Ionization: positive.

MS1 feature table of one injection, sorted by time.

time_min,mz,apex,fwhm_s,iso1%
0.05,125.965,6.0e1,4,-
0.08,298.861,2.6e1,4,-
0.09,188.973,2.8e1,6,-
0.10,188.978,3.1e1,12,-
0.10,340.810,2.6e1,4,-
0.11,259.861,2.9e1,6,-
0.12,300.855,3.0e1,4,-
0.14,383.832,5.7e1,11,-
0.14,341.817,3.1e1,5,-
0.15,142.960,3.8e1,9,-
0.15,298.857,2.9e1,4,-
0.18,300.862,3.8e1,8,-
0.18,144.962,3.5e1,12,-
0.19,379.834,3.4e1,8,-
0.19,159.968,3.2e1,4,-
0.19,118.957,2.3e1,3,-
0.19,223.061,3.0e1,6,-
0.19,388.833,2.8e1,8,-
0.20,149.934,6.4e1,37,-
0.21,259.854,2.6e1,6,-
0.21,102.964,2.2e1,5,-
0.22,298.077,2.4e1,6,-
0.22,119.972,2.3e1,5,-
0.23,345.805,2.2e1,5,-
0.24,388.848,3.7e1,3,-
0.24,489.750,2.9e1,4,-
0.24,236.938,2.4e1,6,-
0.25,487.733,2.8e1,9,-
0.25,377.840,3.3e1,16,-
0.26,385.845,4.6e1,3,-
0.27,138.974,5.7e1,7,-
0.27,188.974,3.5e1,4,-
0.27,149.022,3.1e1,19,-
0.28,383.834,5.7e1,3,-
0.28,379.839,3.1e1,12,-
0.28,155.967,2.6e1,10,-
0.29,379.833,4.1e1,5,-
0.29,342.811,3.4e1,11,-
0.29,298.077,3.3e1,5,-
0.29,304.847,2.6e1,7,-
